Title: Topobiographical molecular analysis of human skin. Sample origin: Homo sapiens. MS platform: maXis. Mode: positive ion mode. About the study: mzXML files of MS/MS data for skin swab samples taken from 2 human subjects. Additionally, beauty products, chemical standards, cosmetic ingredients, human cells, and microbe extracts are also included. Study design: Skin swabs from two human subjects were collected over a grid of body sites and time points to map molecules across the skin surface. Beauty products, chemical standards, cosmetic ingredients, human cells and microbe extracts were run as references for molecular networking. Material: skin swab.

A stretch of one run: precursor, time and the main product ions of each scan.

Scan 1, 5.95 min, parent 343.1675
# Product m/z,RelativeIntensity
105.033,29.1
106.035,5.5
163.075,100.0
164.079,10.2

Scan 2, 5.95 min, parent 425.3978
# Product m/z,RelativeIntensity
95.089,6.9
99.056,17.2
107.086,6.9
114.089,7.6
131.113,7.6
138.085,7.2
160.131,7.2
285.175,6.9
321.158,7.9
322.310,100.0
323.312,26.9
324.314,6.2
337.223,6.9
359.160,6.9
387.380,6.9
388.304,6.9
409.252,5.5
423.207,4.8

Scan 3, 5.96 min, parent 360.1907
# Product m/z,RelativeIntensity
105.033,33.2
106.037,5.9
111.857,3.2
119.086,3.4
131.092,3.6
153.026,3.9
159.967,3.1
163.075,100.0
164.078,13.6
219.213,3.6
232.079,2.7
278.225,3.2
281.137,3.9
295.019,3.7
343.185,3.4
344.181,4.2
358.163,3.9
358.304,7.1

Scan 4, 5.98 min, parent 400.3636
# Product m/z,RelativeIntensity
85.028,54.8
129.099,45.2
173.127,47.6
177.121,45.2
181.123,45.2
283.161,54.8
283.263,42.9
296.296,85.7
310.306,64.3
330.213,50.0
337.136,45.2
340.326,47.6
341.269,69.1
355.147,100.0
357.154,42.9
373.163,47.6
398.169,33.3

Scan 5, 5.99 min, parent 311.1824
# Product m/z,RelativeIntensity
93.069,5.9
106.074,7.3
118.077,6.4
120.088,5.9
123.081,5.9
135.044,100.0
136.046,27.1
147.077,6.1
150.070,6.7
161.096,60.1
162.102,8.9
177.012,6.4
193.119,5.9
197.080,5.6
221.181,5.9
251.182,5.6
258.149,7.0
291.189,6.4

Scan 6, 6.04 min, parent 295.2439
# Product m/z,RelativeIntensity
107.086,16.4
109.097,12.3
121.100,26.5
135.116,22.4
149.130,21.6
151.112,18.3
161.096,13.4
161.132,17.9
173.130,13.1
177.126,14.6
179.144,100.0
180.148,14.2
237.221,12.7
239.235,13.4
257.247,24.3
259.202,12.7
277.216,70.9
278.223,15.3

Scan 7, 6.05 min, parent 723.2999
# Product m/z,RelativeIntensity
121.104,3.8
125.061,3.9
235.122,3.8
239.973,4.7
259.096,4.3
283.168,3.8
365.134,3.9
381.109,100.0
382.114,27.1
383.110,24.1
386.066,3.6
387.251,3.6
444.083,4.3
515.049,3.9
547.327,3.8
555.293,4.7
555.750,5.0
720.494,4.1

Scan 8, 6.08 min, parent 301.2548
# Product m/z,RelativeIntensity
109.101,9.1
111.112,11.2
113.061,9.1
121.101,14.9
123.115,9.8
127.114,13.0
135.117,32.6
136.120,15.6
139.113,12.3
146.126,7.6
159.138,8.3
191.179,81.2
192.182,12.7
193.184,8.0
209.190,100.0
210.193,21.7
227.200,8.0
283.228,38.0

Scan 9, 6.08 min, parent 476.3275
# Product m/z,RelativeIntensity
105.034,7.0
107.050,17.2
135.079,23.0
173.098,9.1
175.130,4.6
191.107,100.0
192.110,13.5
193.111,8.0
222.110,7.4
234.099,6.5
235.133,4.8
236.134,4.6
237.083,5.2
253.144,8.9
254.150,5.0
309.206,20.7
323.164,12.2
459.272,9.6

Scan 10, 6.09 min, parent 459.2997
# Product m/z,RelativeIntensity
105.032,8.1
107.048,12.7
125.978,4.3
135.080,28.0
147.079,4.5
163.073,14.4
173.095,8.2
191.106,100.0
192.112,7.4
195.123,4.3
235.131,5.5
253.145,17.7
288.141,4.6
309.205,23.5
310.206,7.2
323.161,16.5
328.069,4.6
338.042,9.6

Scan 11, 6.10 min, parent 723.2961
# Product m/z,RelativeIntensity
105.031,3.0
138.024,3.0
184.075,2.7
211.997,3.1
221.144,2.7
365.137,7.8
366.140,4.4
377.188,3.1
379.157,4.3
380.931,2.9
381.110,100.0
382.114,30.1
383.111,11.8
384.110,3.8
535.328,3.9
550.821,3.0
551.321,2.7
708.439,2.7

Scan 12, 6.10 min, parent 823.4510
# Product m/z,RelativeIntensity
95.084,4.3
105.032,4.3
113.065,7.1
119.095,4.5
184.072,4.3
319.144,4.3
365.136,45.2
366.135,14.2
481.257,100.0
481.333,4.3
482.259,39.4
483.262,10.3
497.080,6.9
539.306,4.9
598.174,4.3
776.922,4.3
783.436,4.5
797.157,5.6

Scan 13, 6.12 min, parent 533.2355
# Product m/z,RelativeIntensity
105.035,10.3
106.036,2.1
163.075,14.8
261.076,2.0
295.085,2.4
301.040,2.9
301.113,2.2
319.045,2.9
362.128,100.0
363.131,11.7
364.125,3.3
381.101,8.1
382.108,2.1
399.113,13.2
400.124,3.5
503.139,15.0
504.143,8.7
521.153,2.1

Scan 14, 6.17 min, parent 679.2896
# Product m/z,RelativeIntensity
106.039,5.5
164.079,5.5
184.075,4.8
243.094,5.5
251.163,6.0
259.134,5.0
280.161,5.3
323.220,4.8
337.106,40.8
337.158,6.5
338.113,18.6
363.211,5.3
365.136,100.0
366.139,20.4
367.143,6.5
442.756,5.3
463.748,6.8
644.421,4.8

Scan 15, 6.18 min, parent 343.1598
# Product m/z,RelativeIntensity
91.048,2.6
102.970,2.4
105.033,43.2
106.035,2.7
162.814,2.3
163.075,100.0
164.081,14.6
235.205,2.8
241.086,2.6
277.264,2.8
291.196,2.8
300.180,2.7
303.150,2.3
319.208,2.7
323.256,2.2
325.322,2.4
327.283,2.8
341.265,2.4

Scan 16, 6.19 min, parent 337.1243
# Product m/z,RelativeIntensity
105.030,71.9
136.973,90.7
165.095,62.5
181.117,62.5
188.998,59.4
231.203,65.6
260.070,65.6
301.225,62.5
335.212,100.0

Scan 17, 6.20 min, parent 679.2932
# Product m/z,RelativeIntensity
168.105,6.1
194.124,4.9
221.048,7.3
221.154,5.8
243.143,5.3
283.148,5.1
301.170,4.9
307.130,4.9
335.121,5.3
337.107,30.6
338.105,10.4
339.183,7.5
364.985,5.1
365.136,100.0
366.138,24.5
367.141,5.1
469.348,5.1
676.346,5.6

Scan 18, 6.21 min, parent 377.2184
# Product m/z,RelativeIntensity
107.069,7.1
145.113,6.8
179.084,6.8
195.115,9.3
211.204,7.7
232.069,5.9
250.084,6.5
252.141,5.9
297.239,100.0
298.243,27.2
299.248,7.4
334.160,5.0
335.116,13.6
336.129,6.5
348.168,5.9
363.311,7.4

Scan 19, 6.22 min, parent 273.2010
# Product m/z,RelativeIntensity
129.069,19.8
156.091,25.3
157.103,15.4
169.098,25.3
182.109,32.1
186.107,17.3
197.132,100.0
198.134,21.6
210.103,22.2
212.160,21.0
225.127,76.6
226.132,19.8
230.143,15.4
234.952,16.1
255.175,71.6
256.175,15.4
256.214,17.3
257.192,14.8

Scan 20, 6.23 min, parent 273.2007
# Product m/z,RelativeIntensity
115.054,12.1
129.000,13.1
129.071,28.8
143.082,38.9
155.085,15.1
170.108,17.7
172.090,12.6
182.110,15.1
183.117,12.6
197.131,57.6
198.136,17.7
210.102,18.7
212.155,17.7
215.108,22.2
225.127,59.6
226.129,26.8
240.155,13.1
255.174,100.0

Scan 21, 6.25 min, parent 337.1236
# Product m/z,RelativeIntensity
105.067,13.7
135.044,29.5
139.073,13.0
147.115,17.1
153.043,13.7
195.098,13.0
210.079,14.4
212.200,19.9
255.095,14.4
257.099,13.0
260.054,19.9
305.154,15.8
309.137,13.0
314.140,13.7
318.250,14.4
319.283,14.4
335.126,100.0
335.218,15.8

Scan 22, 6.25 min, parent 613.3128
# Product m/z,RelativeIntensity
125.096,8.4
139.035,8.4
187.082,8.4
189.165,8.0
229.993,8.4
243.119,9.1
301.138,21.7
302.147,16.7
311.220,8.7
323.188,9.5
335.127,27.0
336.132,9.9
337.105,100.0
337.234,14.8
338.109,17.1
353.210,10.3
546.370,9.1
610.347,9.1

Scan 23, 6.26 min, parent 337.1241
# Product m/z,RelativeIntensity
147.999,40.7
171.082,35.6
196.071,37.3
204.176,45.7
257.102,27.1
275.120,32.2
275.152,33.9
279.227,32.2
291.126,61.0
294.129,30.5
295.210,32.2
309.136,27.1
316.135,32.2
318.197,33.9
321.279,33.9
334.156,32.2
335.087,32.2
335.124,100.0

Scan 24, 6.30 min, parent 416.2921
# Product m/z,RelativeIntensity
111.079,3.0
113.131,3.1
133.085,5.3
141.113,5.7
147.113,2.8
151.096,30.6
152.094,2.8
200.013,2.8
202.178,4.0
217.140,2.7
227.218,3.1
251.201,3.0
257.254,5.0
263.128,4.1
319.283,100.0
320.287,17.8
336.309,7.4
401.256,5.4

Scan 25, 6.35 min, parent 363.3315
# Product m/z,RelativeIntensity
105.032,43.6
106.039,34.5
163.074,100.0
164.079,90.9
169.191,36.4
171.121,38.2
195.121,89.1
243.095,36.4
257.246,34.5
267.222,45.5
319.311,34.5

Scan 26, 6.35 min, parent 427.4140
# Product m/z,RelativeIntensity
187.052,2.5
211.066,2.0
212.136,2.1
227.059,2.0
324.326,100.0
325.329,28.9
326.332,2.9
425.303,2.6

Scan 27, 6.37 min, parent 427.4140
# Product m/z,RelativeIntensity
109.064,4.7
132.100,5.3
148.094,4.9
153.078,5.1
213.014,5.1
231.052,4.7
259.163,4.9
324.327,100.0
325.331,38.8
326.332,6.4
327.340,5.3
334.141,5.3
366.138,4.9
373.310,4.9
387.157,4.7
393.363,5.3
410.163,5.9
413.301,4.7

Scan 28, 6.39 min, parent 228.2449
# Product m/z,RelativeIntensity
100.074,42.9
102.092,35.7
109.103,37.5
125.094,37.5
141.960,33.9
154.090,39.3
161.967,39.3
163.149,39.3
163.938,100.0
181.952,39.3
186.106,50.0
186.952,69.6
188.007,33.9
191.183,30.4
195.115,35.7
204.966,57.1

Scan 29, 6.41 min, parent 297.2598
# Product m/z,RelativeIntensity
109.102,14.9
117.070,13.9
121.102,16.1
135.116,15.4
141.128,15.1
146.074,16.1
153.090,15.1
153.127,63.7
161.096,100.0
173.133,19.0
181.158,16.6
183.136,30.7
233.227,15.6
243.214,20.5
251.236,55.9
261.221,49.0
279.231,74.4
280.233,25.9

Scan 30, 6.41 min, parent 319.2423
# Product m/z,RelativeIntensity
105.046,24.4
123.112,24.4
125.134,23.3
126.099,26.7
153.124,22.2
154.130,24.4
154.980,24.4
157.123,21.1
167.137,24.4
177.166,41.1
177.184,23.3
178.175,30.0
191.174,35.6
221.228,22.2
236.891,22.2
241.225,27.8
247.238,34.5
265.251,100.0

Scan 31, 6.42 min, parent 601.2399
# Product m/z,RelativeIntensity
95.086,33.0
129.126,25.8
133.085,27.8
156.145,26.8
161.097,23.7
197.141,24.7
233.079,79.4
247.237,46.4
265.251,41.3
283.266,100.0
284.265,29.9
301.142,30.9
301.272,27.8
309.158,25.8
337.099,24.7
365.133,48.5
381.093,48.5
599.432,36.1

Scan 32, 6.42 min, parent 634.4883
# Product m/z,RelativeIntensity
193.101,21.0
230.149,22.9
244.174,21.9
247.196,21.0
249.135,23.8
306.183,21.0
319.225,100.0
327.201,22.9
335.251,21.9
337.104,96.2
337.237,70.5
339.157,34.3
373.767,26.7
443.254,21.9
443.287,27.6
485.341,22.9
617.426,81.0
619.394,34.3

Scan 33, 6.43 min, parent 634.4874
# Product m/z,RelativeIntensity
124.087,26.3
129.067,25.3
133.086,35.4
148.122,28.3
155.064,25.3
205.160,24.2
247.202,24.2
309.200,25.3
314.184,24.2
319.221,28.3
337.106,34.3
337.234,31.3
339.156,35.4
340.160,33.3
359.233,32.3
491.280,29.3
617.427,100.0
618.424,97.0

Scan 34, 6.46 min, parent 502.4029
# Product m/z,RelativeIntensity
121.065,13.0
133.086,35.9
176.085,9.3
221.134,23.7
235.131,11.1
253.141,10.4
271.157,9.3
273.223,9.6
291.228,11.5
307.158,10.4
359.207,57.0
360.217,24.4
407.338,31.5
408.349,10.0
424.370,23.3
485.348,100.0
486.350,44.4
487.352,12.2

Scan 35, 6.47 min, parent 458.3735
# Product m/z,RelativeIntensity
118.077,12.9
121.066,8.0
121.100,7.1
133.087,20.9
167.106,7.4
175.117,9.2
176.975,7.1
209.118,10.8
210.125,8.0
271.157,12.0
291.232,16.3
315.180,100.0
316.185,13.5
371.162,7.1
441.323,58.4
442.319,45.2
443.331,9.2
456.319,10.8

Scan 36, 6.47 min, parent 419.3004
# Product m/z,RelativeIntensity
105.034,25.9
105.069,16.8
116.109,14.0
163.076,100.0
164.080,11.2
165.079,16.8
208.919,13.3
222.110,14.7
269.226,13.3
390.709,15.4
404.333,14.7
417.183,9.8
417.288,13.3

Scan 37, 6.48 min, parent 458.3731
# Product m/z,RelativeIntensity
95.084,6.1
119.088,6.4
121.063,8.1
125.101,6.4
133.085,24.9
165.093,13.0
209.117,18.3
264.274,6.1
271.153,6.6
291.232,7.1
292.240,6.6
304.269,6.6
305.179,6.1
315.181,100.0
316.184,15.0
414.373,6.4
441.321,88.3
442.326,33.6

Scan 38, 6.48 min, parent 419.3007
# Product m/z,RelativeIntensity
105.036,22.9
111.077,20.8
111.118,20.8
132.998,21.9
141.113,22.9
163.076,100.0
164.078,19.8
220.115,24.0
272.160,20.8
273.153,19.8
274.160,22.9
279.161,26.0
318.197,24.0
335.171,22.9
336.264,26.0
340.711,28.1
417.126,20.8
417.183,30.2

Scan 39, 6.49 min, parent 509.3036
# Product m/z,RelativeIntensity
125.094,8.3
133.087,6.2
149.136,6.4
194.171,6.0
210.114,11.2
218.061,5.7
221.143,8.9
254.140,5.7
257.245,8.9
295.692,5.7
360.250,6.2
384.233,10.1
407.335,13.5
429.319,100.0
430.322,14.9
499.352,5.7
507.234,6.2
507.333,22.9

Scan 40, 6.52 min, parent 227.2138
# Product m/z,RelativeIntensity
107.086,20.3
109.099,14.6
111.081,13.7
111.116,12.8
121.102,24.0
122.104,12.8
123.117,20.9
125.097,19.0
135.117,50.8
139.112,29.6
140.113,13.7
143.144,13.1
149.132,26.8
153.128,19.9
191.180,100.0
192.183,33.6
209.190,27.7
210.194,15.9

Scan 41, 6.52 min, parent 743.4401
# Product m/z,RelativeIntensity
110.107,7.3
125.095,6.6
127.148,6.9
135.076,6.9
171.106,6.6
177.113,6.9
191.131,8.8
283.161,10.4
298.746,8.5
483.259,8.5
483.369,100.0
484.371,37.5
485.374,8.5
496.801,7.6
511.312,6.9
518.308,6.9
713.885,9.1
729.543,11.7

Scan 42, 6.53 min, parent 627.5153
# Product m/z,RelativeIntensity
109.106,4.5
123.081,4.5
199.123,4.3
221.141,4.7
243.147,4.3
271.095,4.5
289.222,5.1
290.735,5.3
315.286,7.0
323.253,12.2
325.236,100.0
326.237,28.0
385.239,4.5
387.294,5.1
440.312,5.6
549.428,4.5
608.410,4.9
624.957,4.7

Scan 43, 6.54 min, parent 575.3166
# Product m/z,RelativeIntensity
105.034,64.4
142.937,64.4
149.061,64.4
163.074,100.0
193.086,37.0
239.083,71.2
243.119,39.7
337.105,87.7
341.104,52.1
365.104,37.0
455.332,83.6
471.324,56.2
491.348,37.0
494.304,84.9
495.328,56.2
510.988,39.7
537.986,39.7
573.407,61.6

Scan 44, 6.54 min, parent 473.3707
# Product m/z,RelativeIntensity
122.064,30.1
133.086,100.0
142.086,38.4
143.082,32.9
166.087,35.6
199.126,49.3
210.111,75.3
221.138,28.8
243.159,37.0
243.879,30.1
254.139,31.5
261.203,32.9
309.245,32.9
362.223,38.4
379.288,30.1
398.240,38.4
469.176,34.2
471.337,42.5

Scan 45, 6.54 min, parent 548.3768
# Product m/z,RelativeIntensity
113.129,8.9
146.097,8.6
177.108,15.5
221.137,12.4
265.179,17.2
271.265,8.2
283.180,16.1
337.103,10.0
414.907,10.3
451.364,87.6
452.368,30.9
468.389,100.0
469.392,27.8
470.388,11.0
529.369,10.3
545.352,8.6
546.350,9.6
546.397,20.3

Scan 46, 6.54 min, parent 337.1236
# Product m/z,RelativeIntensity
95.086,42.9
125.021,38.8
133.083,38.8
151.097,100.0
169.194,53.0
189.170,40.8
297.065,65.3
319.284,65.3
320.284,61.2
335.221,71.4

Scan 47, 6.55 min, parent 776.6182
# Product m/z,RelativeIntensity
89.062,19.3
108.053,21.0
133.086,31.1
134.085,20.2
136.104,21.0
142.073,22.7
177.111,37.0
257.256,19.3
293.178,24.4
301.277,45.4
353.217,30.2
354.223,21.8
428.165,20.2
759.545,100.0
760.554,45.4
761.545,21.8
773.556,27.7
774.559,24.4

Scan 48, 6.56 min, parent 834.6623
# Product m/z,RelativeIntensity
115.108,52.6
117.088,60.6
119.084,55.3
177.915,55.3
184.074,84.2
221.134,60.6
233.069,52.6
242.087,60.6
283.261,86.8
289.239,57.9
294.101,55.3
337.205,57.9
485.302,60.6
738.469,57.9
770.695,63.2
817.578,100.0
818.600,79.0
832.503,76.4

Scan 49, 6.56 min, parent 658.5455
# Product m/z,RelativeIntensity
125.061,24.5
133.084,23.4
142.085,24.5
177.112,34.1
243.097,22.3
249.107,22.3
254.150,23.4
265.168,22.3
295.969,22.3
349.204,27.7
353.169,23.4
365.135,33.0
453.268,23.4
546.328,23.4
597.472,31.9
641.481,100.0
642.493,40.4
656.500,27.7

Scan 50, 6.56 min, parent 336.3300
# Product m/z,RelativeIntensity
89.058,20.2
133.086,72.8
151.096,95.6
164.893,16.7
207.204,20.2
227.170,23.7
258.255,18.4
268.176,17.5
275.156,16.7
305.071,16.7
319.283,100.0
320.289,14.0

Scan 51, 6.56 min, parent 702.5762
# Product m/z,RelativeIntensity
133.084,91.9
155.099,59.5
159.101,64.9
173.156,56.8
186.117,56.8
215.164,75.7
223.147,64.9
227.131,62.2
227.233,56.8
233.175,56.8
266.161,70.3
283.266,97.3
359.149,59.5
389.233,64.9
416.797,64.9
427.156,59.5
560.245,62.2
686.513,100.0

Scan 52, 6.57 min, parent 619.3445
# Product m/z,RelativeIntensity
142.936,25.6
151.037,20.8
193.040,29.6
239.090,24.0
265.102,25.6
283.263,48.0
287.143,32.8
288.185,20.8
302.182,20.8
319.223,26.4
365.134,23.2
471.332,22.4
499.365,100.0
500.362,53.6
515.348,27.2
539.416,20.8
616.499,27.2
617.283,21.6

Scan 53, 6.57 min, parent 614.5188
# Product m/z,RelativeIntensity
102.066,31.9
117.092,40.7
124.084,31.9
173.152,34.1
221.138,56.0
231.192,35.2
251.081,37.4
252.169,28.6
283.263,53.8
315.294,35.2
365.134,35.2
415.256,39.5
467.704,30.8
499.351,37.4
525.826,40.7
533.350,29.7
597.457,100.0
598.460,68.1

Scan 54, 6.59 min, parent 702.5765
# Product m/z,RelativeIntensity
113.131,18.7
133.084,55.6
157.117,18.1
177.111,38.0
221.135,34.5
271.263,24.6
283.259,45.0
336.679,17.6
337.104,31.6
365.135,18.1
381.828,21.1
397.247,24.6
541.342,19.9
605.427,29.8
606.433,24.6
685.510,100.0
686.521,36.9
700.997,18.7

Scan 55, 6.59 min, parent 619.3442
# Product m/z,RelativeIntensity
108.011,28.2
119.086,28.2
124.080,34.6
133.084,28.2
188.100,30.8
197.016,30.8
280.168,28.2
283.261,50.0
287.151,29.5
292.130,35.9
299.182,32.1
367.196,33.3
475.935,32.1
499.361,100.0
515.359,28.2
615.488,28.2
616.487,44.9
617.408,39.7

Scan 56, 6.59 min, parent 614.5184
# Product m/z,RelativeIntensity
133.086,25.4
173.154,34.9
177.110,27.8
207.050,21.4
231.195,55.6
233.174,34.9
271.263,24.6
272.260,20.6
274.177,23.0
277.141,20.6
307.250,24.6
393.903,22.2
415.255,28.6
416.258,30.2
499.358,22.2
524.826,28.6
597.460,100.0
598.457,40.5

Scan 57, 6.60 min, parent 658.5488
# Product m/z,RelativeIntensity
133.085,35.9
146.099,17.1
177.112,20.6
207.783,17.1
243.164,16.5
265.158,17.6
283.264,20.6
315.292,24.1
316.861,15.3
336.865,15.9
338.345,18.2
415.263,21.8
459.275,30.6
543.385,41.2
561.396,100.0
562.398,49.4
641.483,83.5
642.486,44.7

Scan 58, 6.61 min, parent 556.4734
# Product m/z,RelativeIntensity
133.084,32.1
177.113,22.8
213.222,5.5
221.138,21.0
257.247,14.2
265.164,12.9
271.271,5.4
301.272,11.6
309.191,9.4
371.225,25.1
451.365,6.8
458.790,8.5
459.284,7.0
495.393,6.5
539.414,100.0
540.418,46.9
541.416,17.8
549.889,10.1

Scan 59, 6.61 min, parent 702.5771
# Product m/z,RelativeIntensity
117.090,7.6
133.084,13.5
157.130,7.0
163.075,11.3
199.137,6.8
221.139,8.4
227.242,7.6
315.189,7.0
365.135,8.7
415.239,10.1
503.306,9.3
587.407,19.7
605.425,100.0
606.423,23.1
607.439,12.4
685.510,27.0
686.044,8.2
686.499,9.6

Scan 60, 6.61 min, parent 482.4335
# Product m/z,RelativeIntensity
99.046,10.0
112.091,10.0
133.086,36.1
141.111,12.9
177.113,24.1
221.136,15.4
226.089,9.1
243.149,16.6
271.266,14.5
283.175,49.8
290.220,9.1
315.281,9.1
362.215,9.5
392.720,10.0
428.263,9.5
463.804,12.0
465.379,100.0
466.380,25.3
